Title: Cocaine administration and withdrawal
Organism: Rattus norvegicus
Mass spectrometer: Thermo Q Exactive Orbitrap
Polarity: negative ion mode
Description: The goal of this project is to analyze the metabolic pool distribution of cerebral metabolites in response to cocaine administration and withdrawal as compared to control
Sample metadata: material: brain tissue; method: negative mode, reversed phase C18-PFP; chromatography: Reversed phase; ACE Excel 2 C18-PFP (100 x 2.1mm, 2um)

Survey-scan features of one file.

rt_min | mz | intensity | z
4.45 | 304.2 | 1.3e4 | 1
4.45 | 466.3 | 7.7e3 | -
4.46 | 598.8 | 7.2e3 | -
4.46 | 239.1 | 6.6e3 | -
4.47 | 355.2 | 1.7e4 | -
4.47 | 356.4 | 1.0e4 | -
4.47 | 338.3 | 6.3e3 | -
4.49 | 354.2 | 5.9e3 | -
4.50 | 954.9 | 2.1e4 | 1
4.51 | 705.0 | 7.5e3 | -
4.51 | 616.2 | 7.2e3 | -
4.51 | 449.4 | 5.7e3 | -
4.52 | 493.3 | 3.7e4 | 1
4.52 | 235.2 | 3.0e4 | -
4.52 | 515.4 | 2.7e4 | 1
4.52 | 528.3 | 1.4e4 | 1
4.52 | 621.2 | 8.4e3 | -
4.52 | 599.2 | 6.6e3 | 1
4.52 | 704.6 | 5.8e3 | -
4.52 | 882.8 | 6.3e3 | 1
4.53 | 355.2 | 1.9e4 | -
4.53 | 166.1 | 1.2e4 | -
4.53 | 424.3 | 1.0e4 | -
4.54 | 444.2 | 2.2e4 | 1
4.54 | 367.2 | 1.2e4 | 1
4.54 | 439.2 | 6.3e3 | -
4.55 | 341.2 | 3.0e4 | 1
4.55 | 425.1 | 9.6e3 | 1
4.55 | 607.5 | 8.1e3 | -
4.55 | 761.3 | 6.4e3 | -
4.56 | 392.3 | 1.7e4 | -
4.56 | 211.1 | 1.3e4 | -
4.56 | 436.2 | 7.9e3 | -
4.56 | 264.3 | 6.8e3 | -
4.56 | 414.2 | 1.2e4 | -
4.56 | 952.0 | 9.6e3 | 1
4.56 | 174.2 | 7.4e3 | -
4.57 | 325.2 | 5.8e3 | -
4.58 | 215.2 | 1.7e4 | -
4.58 | 283.2 | 1.2e4 | 1
4.58 | 397.3 | 6.4e3 | -
4.59 | 403.3 | 2.5e4 | 1
4.59 | 307.2 | 1.3e4 | -
4.59 | 509.1 | 5.8e3 | 1
4.59 | 337.3 | 8.8e3 | -
4.61 | 424.3 | 9.2e3 | -
4.61 | 264.1 | 8.1e3 | -
4.61 | 476.3 | 7.3e3 | -
4.61 | 557.9 | 7.2e3 | -
4.61 | 446.3 | 6.8e3 | -
4.62 | 452.2 | 1.7e4 | 1
4.62 | 262.1 | 1.3e4 | -
4.62 | 474.3 | 1.2e4 | 1
4.62 | 278.2 | 1.0e4 | 1
4.62 | 366.2 | 7.5e3 | -
4.62 | 388.3 | 7.3e3 | -
4.63 | 291.1 | 5.8e3 | -
4.63 | 621.4 | 3.4e4 | 1
4.63 | 101.0 | 1.2e4 | -
4.63 | 643.4 | 8.3e3 | -
4.65 | 587.0 | 3.3e4 | -
4.65 | 609.3 | 2.0e4 | -
4.65 | 610.4 | 1.3e4 | 1
4.65 | 586.4 | 1.3e4 | -
4.65 | 504.9 | 9.4e3 | 1
4.65 | 463.4 | 7.7e3 | -
4.66 | 631.3 | 9.7e3 | 1
4.66 | 588.7 | 8.1e3 | -
4.66 | 338.2 | 7.9e3 | -
4.66 | 649.5 | 7.7e3 | 1
4.66 | 236.2 | 7.6e3 | 1
4.66 | 950.2 | 7.5e3 | -
4.66 | 299.3 | 2.1e4 | -
4.66 | 375.1 | 7.5e3 | -
4.66 | 667.3 | 7.5e3 | 1
4.66 | 376.4 | 7.0e3 | -
4.66 | 958.3 | 6.8e3 | -
4.66 | 649.2 | 6.7e3 | 1
4.67 | 416.9 | 2.9e4 | 1
4.67 | 439.2 | 1.7e4 | -
4.67 | 522.7 | 1.3e4 | -
4.67 | 689.3 | 8.6e3 | 1
4.67 | 772.8 | 6.2e3 | 1
4.69 | 593.3 | 6.3e3 | 1
4.69 | 444.2 | 5.9e3 | -
4.71 | 364.3 | 3.3e4 | 1
4.71 | 167.0 | 1.3e4 | -
4.72 | 357.2 | 2.7e4 | -
4.73 | 271.2 | 1.2e4 | -
4.73 | 703.4 | 8.8e3 | -
4.73 | 339.3 | 7.8e3 | -
4.73 | 377.2 | 3.2e4 | -
4.73 | 315.2 | 8.2e3 | -
4.73 | 399.3 | 7.0e3 | -
4.73 | 250.3 | 6.8e3 | -
4.73 | 487.5 | 5.9e3 | -
4.73 | 484.6 | 5.6e3 | 1
4.74 | 301.1 | 1.4e4 | -
4.74 | 399.2 | 6.0e3 | -
4.75 | 400.9 | 9.2e3 | -
4.75 | 272.8 | 7.2e3 | -
4.75 | 370.3 | 7.2e3 | -
4.75 | 189.0 | 6.3e3 | -
4.75 | 341.1 | 5.9e3 | -
4.77 | 342.3 | 1.5e4 | -
4.77 | 356.7 | 1.2e4 | -
4.77 | 213.1 | 1.2e4 | 1
4.77 | 448.1 | 9.7e3 | -
4.78 | 425.2 | 1.8e4 | 1
4.78 | 303.2 | 1.7e4 | 1
4.78 | 440.4 | 9.7e3 | -
4.78 | 531.5 | 5.9e3 | -
4.79 | 356.2 | 1.0e4 | -
4.80 | 359.3 | 2.1e4 | 1
4.80 | 502.4 | 9.1e3 | -
4.80 | 228.3 | 6.8e3 | -
4.80 | 319.2 | 5.8e3 | -
4.80 | 227.1 | 1.7e4 | -
4.80 | 348.0 | 1.2e4 | 1
4.80 | 463.6 | 6.4e3 | -
4.81 | 374.3 | 2.1e4 | 1
4.81 | 315.2 | 8.8e3 | -
4.81 | 596.9 | 5.8e3 | -
4.82 | 428.2 | 3.0e4 | 1
4.82 | 534.2 | 1.8e4 | 1
4.82 | 512.0 | 1.4e4 | -
4.82 | 209.1 | 9.5e3 | -
4.82 | 617.6 | 9.0e3 | -
4.83 | 369.3 | 9.8e3 | -
4.83 | 317.3 | 8.8e3 | -
4.83 | 477.3 | 7.6e3 | -
4.83 | 471.3 | 6.0e3 | -
4.83 | 405.5 | 2.6e4 | -
4.83 | 379.3 | 1.2e4 | -
4.83 | 327.2 | 1.1e4 | -
4.83 | 859.2 | 9.5e3 | -
4.83 | 940.2 | 7.0e3 | -
4.83 | 872.2 | 5.7e3 | -
4.84 | 345.5 | 2.7e4 | 1
4.84 | 344.5 | 2.1e4 | -
4.84 | 343.4 | 1.5e4 | -
4.84 | 342.5 | 1.0e4 | -
4.84 | 172.2 | 7.7e3 | -
4.84 | 341.4 | 6.9e3 | -
4.84 | 367.4 | 6.7e3 | -
4.85 | 861.5 | 1.4e4 | -
4.85 | 340.3 | 7.4e3 | -
4.85 | 877.2 | 6.2e3 | -
4.86 | 857.2 | 3.4e4 | -
4.86 | 441.2 | 1.2e4 | 1
4.86 | 524.3 | 6.0e3 | -
4.87 | 335.2 | 3.0e4 | 1
4.87 | 337.3 | 1.9e4 | 1
4.87 | 693.6 | 1.6e4 | -
4.87 | 419.2 | 1.2e4 | -
4.87 | 505.4 | 7.8e3 | -
4.87 | 563.3 | 7.0e3 | 1
4.87 | 418.3 | 6.9e3 | -
4.87 | 239.2 | 1.0e4 | -
4.87 | 392.3 | 7.4e3 | -
4.88 | 287.3 | 3.0e4 | 1
4.88 | 348.3 | 9.7e3 | -
4.88 | 762.2 | 8.8e3 | -
4.88 | 431.4 | 7.5e3 | -
4.88 | 180.3 | 6.4e3 | -
4.89 | 416.3 | 3.0e4 | -
4.89 | 499.9 | 1.4e4 | -
4.89 | 455.4 | 1.3e4 | -
4.89 | 491.3 | 8.3e3 | -
4.89 | 386.3 | 6.7e3 | -
4.89 | 229.1 | 3.5e4 | -
4.89 | 357.2 | 1.2e4 | -
4.89 | 481.0 | 1.1e4 | -
4.89 | 479.2 | 6.5e3 | -
4.89 | 935.5 | 5.8e3 | 1
4.90 | 381.2 | 3.2e4 | 1
4.90 | 380.2 | 2.2e4 | -
4.90 | 195.1 | 1.9e4 | -
4.90 | 957.2 | 1.2e4 | -
4.90 | 391.1 | 9.7e3 | -
4.90 | 355.2 | 9.5e3 | -
4.90 | 402.3 | 8.8e3 | -
4.90 | 914.8 | 8.2e3 | -
4.90 | 303.1 | 7.7e3 | 1
4.90 | 463.2 | 7.3e3 | -
4.90 | 235.1 | 7.0e3 | -
4.90 | 746.6 | 6.9e3 | -
4.90 | 681.2 | 6.6e3 | -
4.90 | 165.2 | 6.3e3 | -
4.90 | 223.1 | 5.6e3 | -
4.91 | 257.3 | 1.7e4 | -
4.91 | 187.3 | 1.6e4 | -
4.91 | 281.2 | 1.3e4 | 1
4.91 | 375.0 | 8.4e3 | -
4.91 | 482.3 | 6.7e3 | -
4.91 | 307.2 | 6.5e3 | -
4.91 | 390.4 | 1.1e4 | -
4.91 | 563.5 | 9.4e3 | -
4.91 | 433.4 | 9.2e3 | -
4.91 | 536.4 | 8.2e3 | -
4.91 | 975.4 | 6.6e3 | -
4.91 | 286.7 | 6.1e3 | -
4.92 | 311.2 | 1.7e4 | 1
4.92 | 183.2 | 1.3e4 | -
4.92 | 535.5 | 1.3e4 | -
4.92 | 483.3 | 7.7e3 | -
4.92 | 962.7 | 7.7e3 | -
4.93 | 390.7 | 1.1e4 | -
4.93 | 848.3 | 8.9e3 | -
4.94 | 376.3 | 2.7e4 | 1
4.94 | 250.6 | 1.5e4 | -
4.94 | 964.6 | 1.2e4 | -
4.94 | 488.3 | 7.5e3 | -
4.94 | 360.2 | 6.3e3 | -
4.94 | 487.4 | 1.1e4 | -
4.94 | 342.3 | 5.7e3 | -
4.95 | 253.2 | 1.8e4 | 1
4.95 | 265.3 | 1.0e4 | -
4.95 | 371.2 | 9.7e3 | -
4.96 | 319.3 | 1.8e4 | 1
4.96 | 356.8 | 9.4e3 | -
4.96 | 207.0 | 8.2e3 | -
4.96 | 862.5 | 6.0e3 | -
4.97 | 339.3 | 2.6e4 | -
4.97 | 399.2 | 1.6e4 | -
4.97 | 301.2 | 1.2e4 | -
4.97 | 327.3 | 8.7e3 | -
4.97 | 358.2 | 8.0e3 | -
4.97 | 285.2 | 5.7e3 | -
4.98 | 449.2 | 2.6e4 | 1
4.98 | 313.3 | 1.2e4 | -
4.98 | 251.1 | 8.9e3 | -
4.98 | 272.9 | 7.1e3 | -
4.98 | 389.2 | 6.3e3 | -
4.98 | 322.3 | 5.8e3 | -
4.98 | 434.2 | 5.7e3 | -
4.98 | 475.0 | 3.5e4 | -
4.98 | 519.2 | 1.9e4 | 1
4.98 | 369.1 | 1.6e4 | -
4.98 | 400.3 | 1.6e4 | -
4.98 | 277.2 | 1.1e4 | -
4.98 | 953.2 | 1.1e4 | -
4.98 | 536.3 | 1.1e4 | 1
4.98 | 350.3 | 9.7e3 | -
4.98 | 625.2 | 7.9e3 | 1
4.98 | 917.6 | 7.6e3 | -
4.98 | 264.8 | 7.4e3 | -
4.98 | 517.2 | 6.0e3 | 1
4.99 | 195.1 | 2.6e4 | 1
4.99 | 248.2 | 2.0e4 | 1
4.99 | 325.3 | 1.5e4 | 1
4.99 | 359.2 | 9.6e3 | -
4.99 | 484.6 | 8.4e3 | -
4.99 | 656.4 | 7.2e3 | -
4.99 | 486.2 | 7.1e3 | -
4.99 | 996.8 | 7.0e3 | -
4.99 | 287.0 | 6.8e3 | -
5.00 | 444.3 | 2.5e4 | -
5.00 | 464.4 | 2.4e4 | 1
5.00 | 803.5 | 2.1e4 | -
5.00 | 343.4 | 1.7e4 | 1
5.00 | 467.2 | 1.3e4 | 1
5.00 | 843.8 | 1.2e4 | -
5.00 | 802.6 | 9.8e3 | -
5.00 | 899.2 | 8.7e3 | 1
5.00 | 485.2 | 8.7e3 | -
5.00 | 990.6 | 8.5e3 | -
5.00 | 550.8 | 7.8e3 | -
5.00 | 877.1 | 7.4e3 | -
5.00 | 878.1 | 6.9e3 | -
5.00 | 594.5 | 6.4e3 | -
5.00 | 510.4 | 2.2e4 | 1
5.00 | 761.1 | 1.2e4 | 1
5.00 | 833.6 | 1.0e4 | 1
5.00 | 309.2 | 9.8e3 | -
5.00 | 805.5 | 6.6e3 | -
5.00 | 865.1 | 6.3e3 | -
5.00 | 261.2 | 6.0e3 | -
5.01 | 831.4 | 2.0e4 | -
5.01 | 453.2 | 2.0e4 | -
5.01 | 874.7 | 1.8e4 | -
5.01 | 915.2 | 1.6e4 | 1
5.01 | 786.5 | 8.2e3 | -
5.01 | 922.2 | 7.9e3 | -
5.01 | 699.8 | 7.6e3 | 1
5.01 | 891.2 | 5.6e3 | -
5.02 | 257.3 | 2.9e4 | -
5.02 | 816.5 | 2.3e4 | 1
5.02 | 239.1 | 2.3e4 | -
5.02 | 292.2 | 2.1e4 | -
5.02 | 490.5 | 1.7e4 | -
5.02 | 539.1 | 1.6e4 | 1
5.02 | 597.0 | 1.5e4 | -
5.02 | 429.4 | 1.5e4 | -
5.02 | 266.5 | 1.4e4 | -
5.02 | 552.9 | 1.2e4 | -
5.02 | 217.2 | 1.1e4 | -
5.02 | 556.9 | 1.1e4 | -
5.02 | 859.6 | 1.0e4 | -
5.02 | 944.4 | 9.2e3 | -
5.02 | 904.2 | 7.9e3 | -
5.02 | 920.6 | 7.1e3 | -
5.02 | 965.5 | 6.7e3 | -
5.02 | 513.3 | 6.7e3 | -
5.02 | 504.5 | 6.4e3 | -
5.02 | 752.9 | 6.3e3 | -
5.02 | 739.3 | 6.1e3 | -
5.02 | 601.2 | 5.8e3 | -
5.02 | 596.1 | 5.7e3 | -
5.03 | 447.2 | 3.3e4 | 1
5.03 | 211.2 | 2.5e4 | 1
5.03 | 285.0 | 2.2e4 | 1
5.03 | 284.4 | 1.1e4 | -
5.03 | 531.0 | 9.7e3 | -
5.03 | 629.3 | 7.4e3 | -
5.03 | 215.2 | 6.9e3 | -
5.03 | 314.4 | 6.7e3 | -
5.03 | 910.4 | 6.6e3 | -
5.03 | 151.0 | 5.9e3 | -
5.03 | 235.1 | 3.0e4 | 1
5.03 | 449.2 | 2.9e4 | -
5.03 | 341.3 | 2.5e4 | -
5.03 | 194.9 | 2.1e4 | -
5.03 | 533.3 | 8.4e3 | -
5.03 | 532.2 | 6.4e3 | -
5.03 | 127.1 | 6.1e3 | -
5.03 | 778.4 | 6.0e3 | -
5.03 | 500.3 | 5.7e3 | -
5.04 | 393.1 | 1.7e4 | 1
5.04 | 940.3 | 7.1e3 | -
5.05 | 392.7 | 2.2e4 | -
5.05 | 607.5 | 2.1e4 | 1
5.05 | 265.3 | 1.3e4 | -
5.05 | 913.7 | 9.9e3 | -
5.05 | 773.2 | 7.8e3 | -
5.05 | 289.2 | 6.9e3 | -
5.05 | 567.2 | 6.8e3 | -
5.05 | 432.6 | 6.6e3 | -
5.05 | 538.0 | 6.4e3 | -
5.05 | 721.4 | 5.9e3 | -
5.06 | 335.2 | 1.2e4 | -
5.06 | 358.0 | 1.2e4 | -
5.06 | 560.6 | 9.0e3 | 1
5.06 | 273.9 | 6.8e3 | -
5.06 | 909.5 | 6.4e3 | -
5.06 | 720.4 | 6.3e3 | -
5.06 | 540.4 | 6.2e3 | -
5.06 | 877.3 | 2.9e4 | -
5.06 | 352.8 | 1.6e4 | -
5.06 | 964.3 | 1.2e4 | -
5.06 | 206.4 | 1.1e4 | -
5.06 | 436.8 | 8.4e3 | -
5.06 | 477.5 | 6.9e3 | -
5.06 | 294.2 | 6.4e3 | -
5.06 | 885.3 | 6.2e3 | -
5.06 | 481.2 | 6.0e3 | -
5.06 | 629.7 | 5.9e3 | -
5.06 | 934.3 | 5.6e3 | -
5.07 | 942.3 | 2.0e4 | 1
5.07 | 291.2 | 1.3e4 | -
5.07 | 353.2 | 1.2e4 | -
5.07 | 459.4 | 9.9e3 | -
5.07 | 466.5 | 8.2e3 | -
5.07 | 547.3 | 7.6e3 | -
5.07 | 844.4 | 6.9e3 | 1
5.07 | 925.0 | 6.5e3 | -
5.07 | 537.0 | 6.0e3 | -
5.07 | 438.3 | 5.7e3 | -
5.08 | 250.9 | 2.0e4 | -
5.08 | 361.1 | 1.8e4 | 1
5.08 | 184.1 | 1.7e4 | -
5.08 | 328.2 | 1.2e4 | -
5.08 | 205.2 | 9.0e3 | -
5.08 | 656.8 | 8.5e3 | -
5.08 | 405.3 | 6.5e3 | -
5.08 | 685.3 | 6.1e3 | -
5.08 | 185.1 | 2.7e4 | 1
5.08 | 524.7 | 2.5e4 | 1
5.08 | 385.3 | 1.3e4 | -
5.08 | 480.4 | 7.9e3 | -
5.09 | 209.2 | 1.8e4 | -
5.09 | 517.2 | 1.8e4 | -
5.09 | 518.2 | 1.2e4 | -
5.09 | 488.0 | 9.2e3 | -
5.09 | 930.3 | 7.5e3 | -
5.09 | 698.6 | 7.2e3 | -
5.09 | 821.3 | 7.0e3 | -
5.09 | 919.2 | 6.0e3 | -
5.09 | 424.4 | 5.7e3 | -
5.09 | 633.4 | 5.7e3 | -
5.10 | 265.1 | 3.1e4 | 1
5.10 | 245.2 | 1.1e4 | -
5.10 | 412.3 | 9.4e3 | -
5.10 | 891.9 | 9.3e3 | -
5.10 | 996.3 | 5.8e3 | -
5.10 | 688.7 | 5.7e3 | -
5.10 | 876.4 | 1.2e4 | -
5.10 | 382.3 | 1.1e4 | -
5.10 | 665.4 | 7.7e3 | -
5.10 | 431.3 | 6.2e3 | -
